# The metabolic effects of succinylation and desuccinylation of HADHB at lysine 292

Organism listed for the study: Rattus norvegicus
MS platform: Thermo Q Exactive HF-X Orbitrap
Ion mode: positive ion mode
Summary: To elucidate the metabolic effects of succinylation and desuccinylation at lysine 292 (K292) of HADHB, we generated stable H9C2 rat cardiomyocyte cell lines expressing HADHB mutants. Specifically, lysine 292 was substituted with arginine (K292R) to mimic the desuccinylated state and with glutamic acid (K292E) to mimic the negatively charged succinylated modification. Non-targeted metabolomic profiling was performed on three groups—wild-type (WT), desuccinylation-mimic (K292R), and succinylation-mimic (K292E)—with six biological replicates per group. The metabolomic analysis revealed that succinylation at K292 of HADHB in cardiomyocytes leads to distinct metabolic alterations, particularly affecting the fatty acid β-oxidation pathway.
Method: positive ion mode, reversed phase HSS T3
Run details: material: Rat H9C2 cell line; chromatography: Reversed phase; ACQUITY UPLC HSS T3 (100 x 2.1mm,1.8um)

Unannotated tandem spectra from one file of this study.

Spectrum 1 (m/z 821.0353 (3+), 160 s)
226.1230	283
226.1558	517
240.1310	326
251.9596	298
301.0218	596
301.0554	346
312.0467	999
330.0578	619
335.0115	410
357.0327	296
394.0047	867
472.2782	289
1819.0645	358

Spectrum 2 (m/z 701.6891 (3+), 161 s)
146.0634	328
155.0811	352
161.0925	999
169.0966	354
169.1344	373
174.0589	302
199.1072	266
226.1193	406
227.1044	307
254.1244	265
301.0442	390
360.1453	236
400.1971	195
607.3093	317
607.8237	422
621.3178	973
621.8149	359
622.3146	224
677.8536	778
678.3483	481
679.3546	212
1214.5850	290

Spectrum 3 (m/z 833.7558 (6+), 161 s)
348.0727	622
355.0710	979
360.8066	511
405.1677	632
406.1764	999
755.1934	522
1527.0513	623
3263.6094	710

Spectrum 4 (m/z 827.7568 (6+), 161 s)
392.7483	499
481.0477	999
574.8515	528
866.4473	588

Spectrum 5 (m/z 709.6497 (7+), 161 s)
344.1260	557
355.1572	690
363.0759	493
398.8171	881
402.7794	959
415.1632	592
416.8300	771
420.7863	574
477.8022	652
478.7791	999
495.7967	700
656.3657	564
787.3297	625
794.3968	573
826.4114	710
1064.2517	604
1860.7446	544
4074.7764	692

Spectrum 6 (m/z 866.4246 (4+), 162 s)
301.0443	999
469.3393	286
610.1146	344
707.3144	301
866.4199	493
1560.5181	378
1912.4637	349

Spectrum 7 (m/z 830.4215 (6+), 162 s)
355.1572	536
405.1677	666
483.0701	935
656.3657	685
778.3945	743
804.1725	641
822.3965	597
830.4300	999

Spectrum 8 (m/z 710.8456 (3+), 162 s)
155.0811	258
167.1171	207
181.0963	239
183.1491	355
185.0935	450
187.1432	201
195.1118	292
209.0919	286
213.0884	672
216.1328	284
217.0808	211
222.1250	289
226.1191	999
240.1350	502
244.1311	342
301.0330	347
398.8165	681
402.7793	394
416.8297	617
478.7790	479
495.7847	246
585.2436	198

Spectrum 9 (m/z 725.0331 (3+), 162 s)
167.1195	290
181.0963	275
195.1118	268
199.1072	340
209.8013	236
299.0579	502
301.0218	452
301.0554	428
361.2262	269
399.7335	245
457.1913	308
642.8407	401
656.8351	999
657.3233	468
713.3706	567
713.8823	559
747.7849	296
1688.0105	316
1812.5854	364

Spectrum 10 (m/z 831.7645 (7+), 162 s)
405.1654	999
448.6245	143
772.4143	164
915.9174	125
1622.8086	135
2719.6226	145
4078.6882	161
4567.7817	148
4887.1807	156

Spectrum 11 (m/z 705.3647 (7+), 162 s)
341.1710	230
378.8963	999
382.8541	248
561.9204	390
705.3596	657
908.3762	260
1386.0665	293
1724.9376	249
1935.8398	268
2522.5847	263

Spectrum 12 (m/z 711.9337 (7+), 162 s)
341.1845	416
351.1675	396
355.1644	629
360.1233	711
368.1945	308
373.1743	342
424.2171	368
425.2319	304
442.2265	397
496.1998	304
519.2825	299
585.2590	999
586.2482	377
638.3503	401
686.3464	302
730.3798	327
749.4120	299
767.3920	311
769.3813	346
777.8818	430
906.7912	311
1311.7002	298

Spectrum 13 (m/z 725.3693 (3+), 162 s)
155.0811	339
195.1118	242
213.0886	233
299.0634	440
301.0273	912
360.1379	270
391.6642	262
451.7312	237
656.8351	999
657.3233	495
657.8301	337
713.3706	976
713.8618	640
802.8520	233
903.3128	225
959.4888	254
1247.2657	251

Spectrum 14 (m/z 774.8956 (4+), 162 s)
213.0886	141
217.0808	97
241.0804	999
242.0845	471
246.1459	124
259.0931	666
260.0945	279
270.1433	123
284.1241	155
301.0274	136
310.1031	123
312.1172	648
313.1211	514
328.1160	180
329.1200	130
424.1514	139
441.1604	291
442.1670	420
529.2038	120
625.2246	94
626.2159	117
644.2253	112

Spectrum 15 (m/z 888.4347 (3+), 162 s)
226.1157	262
227.0677	307
286.5768	304
301.0442	999
316.1099	460
321.2828	286
564.7191	292
888.4315	398
1817.6495	301

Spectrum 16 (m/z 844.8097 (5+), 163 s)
301.0386	999
370.1974	372
460.6424	400
503.6148	401
739.4479	407
744.2851	313
818.3355	431
985.0005	395
3487.4609	449
3871.6077	563

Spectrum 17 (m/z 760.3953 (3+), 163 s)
183.1491	999
185.0935	207
198.1246	283
211.1443	478
216.1362	261
224.1034	212
226.1193	892
230.0762	195
240.1350	264
242.1126	228
261.1466	217
295.1384	283
299.0632	429
300.0653	199
301.0217	218
301.0610	248
313.1502	291
345.1906	217
358.1942	365
510.2680	265
621.2992	198
675.3427	219

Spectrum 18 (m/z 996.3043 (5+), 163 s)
355.1572	444
425.5992	440
938.8966	429
996.3139	999
1051.9116	473
3196.9968	521

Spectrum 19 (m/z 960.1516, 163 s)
427.4528	999
709.7642	960

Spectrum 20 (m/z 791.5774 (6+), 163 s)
387.1521	806
932.7808	892
1959.3678	933
2251.2297	829
3954.9065	999

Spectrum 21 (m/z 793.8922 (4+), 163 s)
226.1157	518
240.0991	383
301.0274	999
384.9779	314
483.7204	303
519.8165	360
579.9602	363
611.2973	362
675.8895	318
746.9515	313
893.8575	425
946.5090	337
1323.4573	365
2847.1089	490

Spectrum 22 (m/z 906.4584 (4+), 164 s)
252.1357	602
253.8941	342
269.1594	371
290.3849	332
297.9175	319
301.0499	929
665.7990	444
754.7036	492
755.3717	557
832.4632	414
855.4106	441
856.6743	437
888.1190	416
1109.1965	403
1109.8711	413
1131.5789	522
1132.0693	999
1132.5602	521

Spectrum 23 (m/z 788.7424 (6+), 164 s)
344.1260	553
348.0727	999
350.0821	335
361.1379	653
361.1821	677
1161.6265	421
2435.9324	435
2441.2327	390

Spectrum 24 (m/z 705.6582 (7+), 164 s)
343.4076	619
378.8963	999
387.4385	736
424.2171	703
586.5378	673
597.3284	704
684.4778	661
853.4802	795
1827.0029	737
2055.2998	803

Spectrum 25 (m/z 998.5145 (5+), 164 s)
414.0847	560
429.2229	480
603.3127	533
674.7592	495
998.5120	999
1177.5132	573

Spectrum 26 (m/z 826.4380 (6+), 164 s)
366.0425	999
370.3963	368
429.3947	407
454.2151	429
568.3381	537
678.1398	445
696.1596	510
822.4219	509

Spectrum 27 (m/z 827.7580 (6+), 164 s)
344.1259	999
355.1631	554
415.1622	515
424.2173	472
442.2279	542
514.2620	373
544.2018	828
585.2535	487
619.3083	413
656.3685	424
748.3504	358
769.3919	410
773.8939	379
774.1514	387
821.9168	344
830.8991	816
831.4084	968
831.9021	350
901.4637	343
916.3619	484
936.4663	537
1005.4609	404

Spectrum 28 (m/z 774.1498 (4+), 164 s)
212.0895	89
213.0885	123
229.1193	88
241.0806	999
242.0851	79
246.1459	113
259.0928	656
270.1436	165
284.1238	207
292.0920	85
310.1032	163
312.1176	745
313.1204	139
328.1160	210
333.1756	90
346.1225	80
423.1491	115
441.1602	575
442.1665	117
510.1814	100
528.1985	147
625.2065	113

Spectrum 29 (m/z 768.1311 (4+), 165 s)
212.1036	55
213.0886	158
216.1329	65
226.1193	188
240.1351	113
243.1147	71
244.1311	75
261.1286	999
262.1279	91
301.0274	165
308.1602	49
428.0416	164
1531.9313	54

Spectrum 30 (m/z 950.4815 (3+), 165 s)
209.0919	268
213.0886	357
226.1193	562
301.0330	999
395.6047	241
396.6034	244
813.4071	351
841.4042	284
950.4915	325
991.9395	300
1039.3889	299
1122.1981	268

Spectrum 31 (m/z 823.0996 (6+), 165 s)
462.2065	902
504.3557	857
845.8233	948
892.0243	849
1119.4993	976
1524.8116	902
4158.1265	999

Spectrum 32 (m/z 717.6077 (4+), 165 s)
198.1246	160
201.0883	233
209.0919	353
213.0889	999
214.0905	210
215.1403	171
216.1329	194
222.1250	206
226.1195	960
229.1537	183
240.1355	651
241.0806	252
244.1311	341
258.1108	213
301.0442	210
313.1503	192
344.1260	356
355.1572	163
415.1632	225
565.3102	170
585.2437	224
1916.3301	195

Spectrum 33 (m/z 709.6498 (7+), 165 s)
344.1265	999
355.1634	601
368.1982	338
415.1617	500
424.2183	548
442.2304	596
514.2623	354
525.2693	350
543.2817	425
544.2041	746
585.2418	946
619.3091	354
656.3674	604
716.2747	388
773.8904	370
774.1435	343
785.4149	476
787.3289	402
822.3957	346
830.8961	519
831.4069	663
916.3616	535

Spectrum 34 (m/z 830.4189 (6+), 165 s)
351.1675	528
355.1644	460
360.1233	459
424.2170	550
442.2265	999
497.2337	432
525.2661	453
543.2792	513
619.3091	506
656.3656	606
685.3437	668
685.8447	451
778.3944	859
778.8842	785
785.4122	676
786.4055	414
821.9156	482
822.3965	898
858.3996	490
1005.4577	686
1006.4509	506
1042.4896	743

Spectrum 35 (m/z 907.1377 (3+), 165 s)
213.0886	515
226.1193	999
240.1351	475
247.3651	270
301.0498	963
1132.0692	429
1132.5601	481
1332.1310	464

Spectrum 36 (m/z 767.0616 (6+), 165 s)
337.1545	590
341.1845	463
344.1260	999
424.2171	493
425.2225	496
428.0321	839
472.2232	489
479.2180	400
523.7702	454
544.2048	724
592.7783	524

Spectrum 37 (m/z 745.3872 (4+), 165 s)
212.1401	258
213.0853	999
215.1403	380
220.8406	238
226.1193	709
226.1558	427
240.1351	633
244.1311	378
253.9549	225
301.0106	350
301.0498	629
318.1530	421
368.1945	242
449.0838	230

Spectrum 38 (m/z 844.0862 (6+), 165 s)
769.8856	955
774.4000	896
822.4219	864
823.3848	954
831.4071	945
3494.5464	999

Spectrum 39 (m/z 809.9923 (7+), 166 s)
389.9889	220
415.1632	271
424.2264	217
428.0416	999
442.2265	276
544.2048	359
656.3656	317
741.6329	280
754.3698	262
773.6371	283
800.9021	229
826.4369	270
853.4534	223
896.4451	245
913.4525	299
2181.8955	212
3108.8237	256
4245.8418	269
4675.7075	246

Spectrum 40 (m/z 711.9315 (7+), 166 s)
355.1636	733
360.1227	711
424.2166	804
442.2298	745
496.2116	430
514.2634	443
543.2792	386
560.2084	437
585.2553	999
625.2917	472
656.3655	622
717.3553	475
757.4038	415
773.3830	482
773.6370	476
778.3943	400
785.4121	388
830.9135	922
831.4070	513
913.4524	488
932.3527	456
1042.4895	380

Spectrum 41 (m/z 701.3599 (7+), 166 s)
400.2144	237
607.3094	329
621.3185	999
621.8151	530
677.8593	944
678.3484	588
2117.4929	303

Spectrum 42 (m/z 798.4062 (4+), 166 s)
226.1193	999
226.1559	276
230.1175	312
240.1351	571
242.1854	280
297.4930	266
301.0386	959
314.1342	388
337.1479	358
359.9693	304
572.1093	287
647.2021	295
739.3831	581
922.5292	350
949.5172	643
950.4916	351

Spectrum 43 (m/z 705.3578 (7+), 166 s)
378.8963	999
442.2265	324
543.2793	308
561.9348	465
705.3596	767

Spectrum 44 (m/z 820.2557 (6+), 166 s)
394.0048	999
1380.3783	748
2805.6550	678
4232.8047	805

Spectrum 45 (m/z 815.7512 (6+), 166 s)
359.0327	691
363.7229	622
817.2810	999
900.0576	684
4449.4980	756

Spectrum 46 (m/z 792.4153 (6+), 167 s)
792.4056	779
826.4369	999
858.4266	648
1004.0560	578
2580.6941	709
4696.7148	738

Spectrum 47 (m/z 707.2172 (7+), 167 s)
424.2171	733
483.2297	617
532.3148	674
561.9061	747
647.8389	756
656.3476	758
774.4232	744
821.8904	999
827.4069	774
939.5146	947
1299.2441	707
1611.4297	665
2418.9851	674
2668.5862	738

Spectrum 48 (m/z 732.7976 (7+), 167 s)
351.1675	378
355.1572	590
383.1679	487
424.2171	393
442.2265	450
480.1880	519
530.2378	390
544.2048	398
560.9208	515
585.2590	903
586.2786	391
619.2927	999
627.2603	561
633.8553	421
716.2841	475
778.3711	482
786.4055	436
796.9024	381
819.4171	410
830.9183	407
831.4070	758
913.4821	500

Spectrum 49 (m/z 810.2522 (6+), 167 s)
337.1479	246
344.1260	526
355.1572	333
415.1632	228
428.0414	999
514.2634	274
543.2792	285
544.2048	512
685.3630	217
702.3926	191
764.3658	230
769.4271	267
770.3903	197
773.8913	253
774.8629	238
819.4423	231
820.4253	253
826.4114	383
907.7887	260
941.4651	224
1195.6340	213
2037.7089	249

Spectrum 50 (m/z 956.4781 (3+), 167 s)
198.1246	186
209.0919	269
211.0662	179
213.0865	767
216.1363	193
226.1178	999
240.1351	286
241.0806	214
244.1311	282
301.0386	518
344.1260	215
399.1935	160
544.2048	233
649.3283	156
725.4046	160
1248.6383	249

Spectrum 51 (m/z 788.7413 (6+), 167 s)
337.1479	610
341.1845	405
344.1260	999
345.1287	379
348.0727	380
355.1644	426
361.1452	429
373.1743	371
415.1632	583
456.2065	383
525.2661	388
543.2792	369
544.2048	399
713.8619	341
769.6334	456
771.3553	339
773.8913	480
819.4423	457
826.4369	356
907.7887	349
916.3638	505
1176.5161	344

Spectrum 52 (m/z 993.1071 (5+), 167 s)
344.1252	999
355.1635	583
415.1627	452
424.2148	344
442.2284	349
544.2020	757
585.2505	310
619.2953	450
656.3674	340
831.4019	404
936.4926	335
977.5070	331
989.8965	322
1005.4548	416
1101.5818	561
1101.8958	489
1148.3110	337
1148.6035	423
1148.8544	368
1351.6696	367
1660.8225	666
1661.8424	469

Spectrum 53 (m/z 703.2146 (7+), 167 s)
378.9043	702
391.1905	568
396.3237	555
403.2223	615
424.2264	561
545.2831	999
1072.6875	579
1346.7606	643

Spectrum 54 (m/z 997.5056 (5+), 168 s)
344.1260	835
355.1572	736
619.2927	418
641.3039	387
774.1456	363
896.7621	434
994.4934	708
994.6954	702
997.4965	999
1140.4984	423
1153.8456	731
1154.0980	877
1154.3506	619
1154.8138	570
1233.6185	770
1682.7373	980
1683.7751	526
2367.8296	388

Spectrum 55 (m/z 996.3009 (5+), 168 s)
344.8192	571
355.1644	741
469.2738	551
913.4525	620
935.9695	623
993.2825	844
1031.5201	805
1036.8397	999
1238.1427	621
4192.5923	760

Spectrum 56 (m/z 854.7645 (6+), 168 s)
560.9066	856
733.4195	818
755.3940	785
800.9021	800
846.9600	807
856.4321	999
1036.8397	760
1673.7333	696

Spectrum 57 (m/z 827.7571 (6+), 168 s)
344.1264	999
355.1630	530
368.1977	336
415.1616	523
424.2177	462
442.2281	462
544.2015	686
585.2517	367
619.3100	409
625.2924	318
656.3705	406
769.4017	336
773.8905	339
774.1503	328
821.9199	331
822.3960	365
830.8979	888
831.4106	817
901.4617	360
916.3678	435
936.4626	394
1005.4490	391

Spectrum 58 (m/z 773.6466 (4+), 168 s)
213.0879	271
226.1193	271
229.1192	99
240.1342	113
241.0803	999
246.1458	130
259.0924	685
270.1425	157
282.1087	93
284.1236	202
292.0912	96
310.1017	182
312.1174	800
313.1194	160
328.1160	232
344.1259	83
423.1508	132
441.1598	579
442.1651	106
510.1799	114
528.1973	167
625.2069	111

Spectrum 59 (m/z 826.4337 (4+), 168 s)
240.1351	796
241.0806	400
244.1270	414
283.1396	310
301.0162	462
301.0498	672
303.1353	999
357.2139	339
777.3696	357
826.4369	317
993.1481	297
1069.5264	341

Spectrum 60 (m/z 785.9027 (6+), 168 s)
327.1674	93
344.1260	242
348.0721	850
355.1644	93
363.8421	106
396.0952	139
406.2115	106
415.1632	92
421.0923	118
424.2171	231
439.0977	999
440.0978	151
442.2265	213
456.2170	103
473.2273	112
525.2791	115
767.3920	340
768.3972	154
1708.9758	101
3764.9880	119

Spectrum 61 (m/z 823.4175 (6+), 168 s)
419.7597	277
477.0743	389
823.4102	999
1717.4254	302

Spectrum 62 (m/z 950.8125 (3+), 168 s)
208.0765	272
209.0919	235
212.1036	314
213.0886	568
226.1193	778
240.1351	322
297.1187	999
301.0274	644
310.1324	244
323.1767	250
340.1585	293
368.1566	642
372.1549	362
447.0272	245
481.2402	341
911.7654	257
1128.9272	265

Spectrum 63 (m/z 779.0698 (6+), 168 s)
344.1260	765
424.2171	831
442.2265	999
514.2634	589
685.3630	665
705.8425	554
714.3536	481
715.8522	557
770.3674	784
864.9980	540
908.8172	533
932.0167	700
932.4750	739
1042.4896	716
1043.5021	655
1624.9160	504
